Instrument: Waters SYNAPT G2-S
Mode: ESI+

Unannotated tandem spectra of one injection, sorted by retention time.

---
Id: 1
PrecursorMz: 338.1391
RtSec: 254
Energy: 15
masses: [124.000, 155.119, 165.008, 177.972, 184.003, 186.020, 207.065, 210.105, 220.943, 224.015, 233.013, 233.107, 240.092, 266.333, 267.141, 271.980, 322.811, 338.143]
heights: [56, 72, 80, 61, 43, 100, 56, 46, 59, 67, 62, 72, 44, 77, 97, 44, 62, 44]

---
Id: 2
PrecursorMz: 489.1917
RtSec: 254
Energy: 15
masses: [124.081, 137.045, 141.069, 158.092, 187.143, 244.139, 248.118, 252.070, 262.040, 284.018, 313.065, 313.159, 345.074, 408.184, 417.213, 440.201, 452.679, 489.186]
heights: [54, 84, 81, 100, 81, 49, 56, 51, 56, 63, 54, 81, 71, 55, 98, 63, 59, 78]

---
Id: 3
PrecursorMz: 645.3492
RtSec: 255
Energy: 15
masses: [156.069, 167.094, 251.069, 361.079, 423.297, 435.091, 451.014, 607.974, 617.308, 618.979, 626.339, 631.671, 635.342, 635.667, 637.474, 640.326, 640.363, 645.356]
heights: [16, 14, 14, 14, 12, 12, 14, 12, 14, 17, 15, 21, 25, 18, 14, 18, 13, 100]

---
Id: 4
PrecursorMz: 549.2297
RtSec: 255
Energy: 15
masses: [138.025, 139.008, 152.048, 198.987, 209.928, 216.937, 236.983, 252.009, 272.091, 291.997, 331.058, 346.072, 361.062, 364.062, 373.199, 454.143, 507.100, 536.315]
heights: [100, 54, 42, 38, 40, 58, 81, 82, 43, 45, 73, 41, 59, 49, 97, 49, 48, 48]

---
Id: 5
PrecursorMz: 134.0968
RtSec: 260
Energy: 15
masses: [134.097]
heights: [100]

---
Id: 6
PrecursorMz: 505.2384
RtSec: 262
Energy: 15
masses: [128.005, 163.042, 180.973, 185.043, 272.147, 278.293, 310.162, 341.150, 343.185, 362.137, 396.421, 406.258, 423.931, 439.222, 453.799, 460.741, 501.021, 505.239]
heights: [3, 2, 1, 12, 1, 2, 2, 2, 13, 2, 1, 1, 2, 2, 1, 1, 2, 100]

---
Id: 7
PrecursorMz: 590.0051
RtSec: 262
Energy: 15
masses: [114.091, 140.099, 211.145, 313.122, 315.133, 326.148, 326.963, 337.346, 343.176, 381.717, 385.239, 413.071, 418.971, 486.301, 493.689, 520.536, 540.800, 548.296]
heights: [51, 74, 70, 59, 100, 65, 65, 67, 76, 54, 51, 82, 71, 54, 51, 70, 56, 74]

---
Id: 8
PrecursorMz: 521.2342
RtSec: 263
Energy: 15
masses: [134.108, 145.031, 166.084, 197.093, 199.022, 213.062, 251.839, 281.092, 287.081, 345.165, 345.199, 346.207, 349.105, 350.858, 357.204, 381.243, 451.086, 521.230]
heights: [29, 27, 31, 24, 38, 28, 24, 24, 61, 49, 30, 100, 42, 33, 24, 28, 29, 69]

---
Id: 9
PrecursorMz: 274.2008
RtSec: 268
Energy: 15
masses: [113.979, 119.059, 123.117, 129.070, 131.052, 131.082, 132.053, 132.907, 133.078, 133.100, 166.081, 178.072, 187.005, 215.102, 228.101, 229.125, 246.075, 260.061]
heights: [37, 45, 36, 41, 66, 38, 100, 64, 36, 67, 42, 39, 57, 36, 36, 72, 39, 35]

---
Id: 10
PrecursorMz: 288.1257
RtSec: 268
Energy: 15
masses: [100.991, 124.007, 128.060, 130.049, 142.016, 151.007, 154.068, 180.030, 180.068, 180.075, 185.022, 185.042, 206.080, 206.086, 224.093, 236.100, 247.106, 265.121]
heights: [10, 100, 8, 7, 7, 8, 6, 7, 20, 7, 33, 7, 16, 57, 16, 8, 7, 45]

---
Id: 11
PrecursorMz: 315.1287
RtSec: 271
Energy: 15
masses: [103.052, 120.088, 126.969, 147.050, 149.059, 167.078, 170.890, 173.029, 184.117, 219.077, 230.132, 253.131, 271.137, 296.829, 297.115, 297.127, 298.124, 315.129]
heights: [12, 12, 11, 13, 10, 15, 11, 11, 13, 10, 13, 22, 21, 10, 31, 26, 11, 100]

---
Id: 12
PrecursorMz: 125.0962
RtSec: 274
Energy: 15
masses: [125.093]
heights: [100]

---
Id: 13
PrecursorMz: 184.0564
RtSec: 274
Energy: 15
masses: [100.958, 122.974, 129.073, 130.064, 141.069, 142.073, 143.076, 148.040, 159.105, 168.085, 178.973]
heights: [36, 62, 44, 76, 67, 33, 36, 69, 100, 69, 43]

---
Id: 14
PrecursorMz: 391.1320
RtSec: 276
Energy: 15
masses: [140.069, 149.022, 149.101, 150.017, 159.029, 173.061, 176.007, 187.075, 191.011, 196.242, 219.111, 239.085, 247.101, 263.001, 290.986, 292.785, 306.806, 391.130]
heights: [20, 100, 26, 31, 28, 28, 21, 68, 27, 23, 22, 28, 24, 27, 34, 20, 35, 24]

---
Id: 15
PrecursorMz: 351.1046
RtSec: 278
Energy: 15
masses: [102.047, 115.057, 119.087, 120.037, 121.103, 122.070, 161.847, 172.835, 175.100, 205.839, 217.862, 222.030, 235.129, 249.291, 260.033, 277.803, 321.960, 325.054]
heights: [33, 29, 36, 38, 33, 33, 33, 42, 65, 33, 45, 44, 62, 100, 56, 30, 91, 29]

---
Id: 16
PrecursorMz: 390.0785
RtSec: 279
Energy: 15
masses: [147.085, 149.023, 158.094, 167.115, 188.078, 188.110, 194.869, 202.063, 206.823, 215.065, 229.013, 289.077, 302.823, 316.133, 329.136, 331.122, 362.685, 376.144]
heights: [50, 100, 57, 49, 48, 54, 55, 59, 45, 72, 40, 39, 40, 50, 45, 38, 40, 50]

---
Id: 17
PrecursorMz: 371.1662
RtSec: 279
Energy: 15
masses: [131.984, 133.983, 155.070, 176.015, 177.989, 183.028, 185.011, 186.004, 195.079, 209.111, 239.066, 264.098, 265.823, 287.062, 287.181, 289.850, 312.116, 312.327]
heights: [62, 66, 55, 43, 41, 100, 38, 50, 43, 53, 40, 53, 41, 41, 45, 45, 50, 40]

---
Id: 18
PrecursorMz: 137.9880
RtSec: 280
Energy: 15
masses: [109.066]
heights: [100]

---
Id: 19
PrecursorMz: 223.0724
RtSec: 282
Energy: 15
masses: [100.936, 105.001, 127.055, 132.905, 134.891, 136.020, 144.137, 149.910, 163.077, 167.046, 169.079, 175.079, 180.042, 180.094, 184.096, 185.136, 192.084, 197.219]
heights: [45, 39, 63, 52, 84, 39, 76, 92, 47, 42, 42, 55, 82, 50, 50, 53, 100, 60]

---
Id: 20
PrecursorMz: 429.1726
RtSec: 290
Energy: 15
masses: [123.081, 203.083, 232.100, 233.086, 240.024, 249.314, 253.076, 253.137, 253.143, 254.144, 255.938, 298.111, 334.017, 335.107, 383.143, 384.145, 392.137, 429.167]
heights: [27, 42, 38, 49, 32, 28, 23, 82, 59, 100, 43, 48, 47, 27, 48, 32, 45, 25]

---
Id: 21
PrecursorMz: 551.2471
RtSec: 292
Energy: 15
masses: [147.044, 191.109, 196.088, 214.101, 242.121, 270.124, 272.859, 276.121, 314.180, 357.204, 375.220, 376.227, 376.289, 377.232, 379.183, 413.796, 456.802, 539.371]
heights: [87, 28, 25, 43, 25, 38, 24, 35, 25, 28, 44, 26, 26, 31, 100, 27, 51, 52]

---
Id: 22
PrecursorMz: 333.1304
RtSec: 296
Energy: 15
masses: [143.034, 147.045, 150.916, 160.077, 178.085, 179.076, 194.003, 212.100, 214.913, 216.799, 217.054, 238.043, 239.006, 242.036, 243.057, 246.082, 247.029, 277.079]
heights: [86, 100, 57, 66, 71, 63, 60, 60, 69, 83, 60, 63, 66, 59, 74, 74, 89, 74]

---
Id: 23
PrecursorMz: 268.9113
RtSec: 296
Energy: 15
masses: [108.922, 116.933, 132.905, 133.903, 140.046, 152.059, 156.013, 166.936, 169.015, 178.074, 182.101, 184.014, 184.938, 191.075, 195.088, 199.856, 233.046, 254.077]
heights: [66, 62, 88, 75, 78, 88, 75, 69, 66, 69, 81, 72, 66, 69, 66, 84, 75, 100]

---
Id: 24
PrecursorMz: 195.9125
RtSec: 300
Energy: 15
masses: [113.965, 123.147, 129.072, 131.977, 145.064, 152.950, 153.073, 155.086]
heights: [39, 44, 100, 48, 50, 38, 45, 43]

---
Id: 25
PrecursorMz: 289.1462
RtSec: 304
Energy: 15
masses: [116.062, 117.070, 121.029, 131.045, 142.077, 144.057, 145.101, 160.058, 161.096, 168.055, 170.094, 174.947, 181.096, 186.107, 207.075, 229.082, 233.988, 237.084]
heights: [71, 100, 81, 50, 75, 83, 58, 48, 56, 75, 81, 88, 50, 46, 56, 75, 50, 62]

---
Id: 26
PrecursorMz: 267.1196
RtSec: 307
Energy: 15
masses: [112.005, 132.905, 139.001, 139.076, 148.922, 150.913, 153.057, 156.889, 163.061, 166.934, 184.884, 187.044, 192.156, 210.879, 227.036, 227.084, 261.116, 267.120]
heights: [32, 65, 49, 51, 32, 39, 100, 52, 46, 32, 37, 47, 29, 43, 33, 67, 32, 52]

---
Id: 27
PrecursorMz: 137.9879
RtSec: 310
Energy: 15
masses: [105.069, 115.048, 126.233]
heights: [93, 100, 50]

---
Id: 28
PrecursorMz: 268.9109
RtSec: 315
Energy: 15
masses: [115.055, 123.955, 129.069, 131.085, 138.019, 139.054, 148.926, 149.907, 151.042, 155.860, 159.116, 167.919, 169.104, 183.994, 185.889, 191.087, 195.086, 206.139]
heights: [100, 38, 48, 57, 51, 49, 71, 46, 51, 35, 66, 37, 34, 32, 40, 43, 51, 45]

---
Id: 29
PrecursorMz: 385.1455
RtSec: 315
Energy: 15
masses: [136.011, 138.093, 155.102, 197.129, 209.083, 220.826, 221.099, 241.845, 255.849, 255.864, 285.067, 289.146, 293.951, 301.061, 305.072, 346.826, 360.001, 366.215]
heights: [69, 63, 76, 41, 41, 51, 98, 45, 65, 47, 43, 63, 100, 59, 71, 51, 65, 43]

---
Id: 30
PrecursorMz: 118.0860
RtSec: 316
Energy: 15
masses: [118.085, 118.090]
heights: [57, 100]

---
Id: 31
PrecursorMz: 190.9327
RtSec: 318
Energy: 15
masses: [103.054, 105.070, 107.051, 113.965, 115.966, 118.042, 121.008, 121.115, 132.905, 133.095, 135.047, 151.050, 151.057, 159.012, 165.074, 171.808, 183.038, 183.115]
heights: [95, 55, 47, 60, 100, 50, 33, 55, 57, 52, 40, 40, 71, 50, 76, 38, 86, 86]

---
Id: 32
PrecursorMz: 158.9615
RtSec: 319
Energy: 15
masses: [100.935, 103.052, 127.055, 131.086, 132.080, 133.074, 134.076]
heights: [65, 58, 100, 96, 85, 68, 58]

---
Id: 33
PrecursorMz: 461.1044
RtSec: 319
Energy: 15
masses: [184.049, 200.032, 218.081, 240.065, 247.097, 249.042, 269.992, 285.074, 286.071, 286.141, 287.085, 287.126, 342.251, 346.090, 348.030, 399.799, 439.244, 461.100]
heights: [7, 5, 5, 6, 6, 7, 10, 100, 6, 6, 6, 14, 11, 6, 6, 7, 8, 10]

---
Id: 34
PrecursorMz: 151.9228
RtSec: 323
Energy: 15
masses: [103.053, 115.057, 121.029, 127.051, 150.047]
heights: [34, 52, 63, 100, 48]

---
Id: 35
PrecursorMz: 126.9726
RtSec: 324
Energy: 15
masses: [127.058]
heights: [100]

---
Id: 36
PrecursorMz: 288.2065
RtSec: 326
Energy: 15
masses: [144.102, 145.104, 157.892, 159.098, 160.893, 170.102, 188.027, 188.986, 206.123, 213.160, 217.080, 227.127, 228.131, 229.103, 234.962, 243.163, 244.025, 288.203]
heights: [100, 42, 19, 13, 19, 17, 14, 12, 15, 13, 15, 15, 44, 13, 13, 13, 15, 61]

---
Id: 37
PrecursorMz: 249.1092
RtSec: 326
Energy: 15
masses: [117.058, 124.021, 132.904, 133.903, 133.911, 134.914, 149.908, 150.915, 152.066, 153.073, 166.966, 167.917, 168.927, 190.931, 201.027, 208.944, 215.991, 221.870]
heights: [7, 6, 67, 7, 16, 7, 100, 34, 6, 8, 6, 34, 10, 18, 7, 6, 7, 7]

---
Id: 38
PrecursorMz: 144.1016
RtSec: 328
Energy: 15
masses: [117.071, 119.085, 121.944, 129.068, 131.060, 144.105]
heights: [75, 71, 56, 93, 61, 100]

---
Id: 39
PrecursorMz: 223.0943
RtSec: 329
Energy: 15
masses: [113.869, 115.001, 130.067, 132.070, 142.024, 146.877, 149.905, 153.911, 165.835, 166.075, 172.010, 180.847, 190.934, 192.081, 195.087, 199.081, 211.079]
heights: [56, 68, 65, 85, 56, 82, 56, 59, 76, 44, 56, 56, 44, 44, 100, 68, 44]

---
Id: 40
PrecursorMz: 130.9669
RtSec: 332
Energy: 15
masses: [103.055, 129.066]
heights: [100, 44]

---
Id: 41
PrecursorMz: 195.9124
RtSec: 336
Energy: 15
masses: [113.964, 115.055, 115.965, 134.899, 138.091, 141.074, 143.087, 152.059, 152.064, 167.083, 169.034]
heights: [45, 54, 43, 55, 61, 100, 55, 78, 22, 32, 50]

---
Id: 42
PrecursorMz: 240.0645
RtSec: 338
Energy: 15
masses: [105.070, 117.059, 118.062, 133.071, 134.097, 137.072, 138.082, 139.060, 139.070, 143.068, 150.138, 163.907, 165.003, 169.017, 169.075, 197.056, 209.095, 236.210]
heights: [50, 37, 55, 38, 29, 39, 35, 35, 36, 33, 39, 44, 42, 27, 100, 36, 45, 32]

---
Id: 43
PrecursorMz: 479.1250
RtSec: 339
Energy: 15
masses: [120.011, 141.094, 156.979, 173.025, 177.130, 205.052, 259.101, 287.037, 303.090, 304.089, 305.173, 328.801, 336.044, 378.189, 420.046, 469.212, 471.134, 479.131]
heights: [15, 20, 15, 16, 17, 19, 20, 24, 49, 16, 28, 16, 38, 21, 15, 24, 22, 100]

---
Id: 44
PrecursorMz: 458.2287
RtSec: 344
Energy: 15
masses: [135.043, 137.098, 142.934, 149.118, 172.991, 175.870, 182.904, 183.060, 199.954, 200.025, 213.125, 247.098, 262.112, 267.164, 283.157, 352.091, 368.217, 440.173]
heights: [54, 100, 51, 58, 63, 53, 72, 52, 52, 65, 56, 54, 54, 54, 66, 98, 65, 61]

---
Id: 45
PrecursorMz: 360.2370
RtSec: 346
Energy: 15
masses: [105.071, 109.104, 119.089, 123.078, 149.095, 151.072, 177.165, 195.022, 223.170, 229.083, 237.058, 249.125, 251.082, 264.016, 272.851, 316.294, 319.127, 344.043]
heights: [59, 53, 100, 73, 82, 70, 56, 53, 50, 50, 61, 62, 50, 74, 64, 50, 55, 47]

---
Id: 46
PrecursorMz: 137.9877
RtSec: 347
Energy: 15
masses: [104.737, 105.070, 113.039, 121.039]
heights: [57, 78, 100, 86]

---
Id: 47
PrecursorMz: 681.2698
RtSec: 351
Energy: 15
masses: [187.106, 256.934, 263.085, 277.079, 299.204, 329.698, 331.398, 395.800, 396.190, 464.129, 473.176, 501.147, 602.855, 638.425, 661.772, 665.045, 677.395, 681.270]
heights: [25, 21, 21, 19, 20, 24, 21, 22, 100, 26, 23, 24, 34, 21, 20, 28, 32, 55]

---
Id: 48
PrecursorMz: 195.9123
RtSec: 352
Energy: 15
masses: [107.084, 113.963, 118.922, 124.894, 128.062, 133.024, 133.047, 139.976, 144.079, 153.067, 153.074, 155.004, 167.073, 178.077, 180.046, 194.080]
heights: [38, 32, 35, 30, 31, 48, 100, 40, 25, 28, 46, 55, 55, 25, 68, 43]

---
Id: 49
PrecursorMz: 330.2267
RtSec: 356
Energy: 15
masses: [109.101, 110.106, 131.084, 143.087, 155.084, 167.108, 173.095, 174.066, 175.077, 181.013, 211.146, 212.109, 228.099, 230.832, 245.099, 253.190, 271.148, 330.226]
heights: [27, 45, 35, 33, 41, 26, 33, 21, 30, 20, 20, 22, 23, 19, 25, 25, 21, 100]

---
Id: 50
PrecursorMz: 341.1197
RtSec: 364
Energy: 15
masses: [116.059, 124.876, 134.102, 136.932, 141.126, 153.023, 162.054, 165.072, 188.865, 239.055, 240.112, 260.131, 269.072, 283.119, 303.084, 326.118, 329.171, 335.101]
heights: [45, 35, 46, 45, 66, 100, 68, 59, 39, 36, 38, 53, 65, 81, 42, 50, 46, 42]

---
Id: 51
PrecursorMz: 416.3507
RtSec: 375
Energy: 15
masses: [120.993, 121.066, 121.099, 123.118, 135.117, 168.082, 170.085, 173.095, 180.103, 181.108, 239.158, 244.067, 255.217, 299.136, 304.848, 353.100, 374.170, 416.352]
heights: [6, 6, 8, 5, 7, 7, 6, 9, 7, 7, 8, 5, 5, 6, 5, 6, 6, 100]

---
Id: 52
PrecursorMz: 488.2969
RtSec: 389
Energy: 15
masses: [121.067, 162.117, 169.067, 171.149, 177.090, 197.057, 201.092, 229.083, 229.089, 253.123, 255.160, 293.189, 311.134, 312.156, 313.180, 314.177, 314.233, 315.174]
heights: [39, 27, 35, 26, 29, 37, 33, 100, 44, 23, 73, 25, 29, 35, 27, 27, 28, 37]

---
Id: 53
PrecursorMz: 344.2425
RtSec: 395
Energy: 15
masses: [119.085, 123.116, 123.120, 141.068, 141.128, 145.103, 147.120, 155.084, 159.083, 164.075, 176.039, 185.095, 197.135, 217.086, 221.030, 265.110, 306.019, 344.243]
heights: [15, 52, 46, 28, 22, 17, 15, 18, 18, 16, 14, 26, 23, 17, 21, 20, 15, 100]

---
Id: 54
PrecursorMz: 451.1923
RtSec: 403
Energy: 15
masses: [135.006, 137.060, 161.099, 166.120, 199.154, 213.059, 217.088, 229.127, 230.129, 242.951, 257.150, 261.084, 275.155, 275.160, 301.144, 329.228, 377.243, 434.201]
heights: [100, 12, 10, 25, 13, 9, 9, 10, 10, 8, 25, 11, 16, 40, 9, 8, 21, 10]

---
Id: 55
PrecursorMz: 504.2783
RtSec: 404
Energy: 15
masses: [122.036, 144.101, 243.051, 269.173, 328.247, 329.171, 329.209, 330.174, 425.503, 504.278]
heights: [15, 3, 3, 4, 8, 100, 9, 27, 3, 72]

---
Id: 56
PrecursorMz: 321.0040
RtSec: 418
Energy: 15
masses: [112.999, 119.084, 121.025, 132.905, 142.006, 144.871, 147.119, 163.052, 170.112, 175.094, 183.119, 187.109, 203.033, 208.113, 253.116, 264.136, 266.113, 293.078]
heights: [57, 61, 87, 100, 44, 75, 57, 52, 56, 80, 65, 66, 52, 75, 72, 49, 62, 46]

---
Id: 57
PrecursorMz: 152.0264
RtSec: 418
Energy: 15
masses: [111.002]
heights: [100]

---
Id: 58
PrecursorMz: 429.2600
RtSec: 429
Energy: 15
masses: [114.982, 123.115, 123.120, 157.100, 159.116, 161.130, 161.135, 176.025, 176.106, 219.176, 310.931, 313.243, 326.130, 333.824, 353.246, 393.273, 415.312, 429.259]
heights: [16, 18, 28, 17, 29, 20, 18, 18, 30, 32, 35, 18, 16, 17, 21, 20, 33, 100]

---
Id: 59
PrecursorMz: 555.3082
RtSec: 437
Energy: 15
masses: [121.102, 185.042, 302.137, 319.243, 328.179, 341.788, 353.012, 366.213, 379.321, 397.244, 411.181, 436.279, 437.284, 489.242, 508.224, 515.252, 526.244, 530.205]
heights: [90, 56, 73, 56, 88, 88, 75, 58, 58, 56, 54, 56, 58, 60, 100, 75, 75, 62]

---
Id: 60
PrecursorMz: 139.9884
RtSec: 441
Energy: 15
masses: [115.053, 115.059, 124.053, 128.062]
heights: [30, 100, 33, 28]
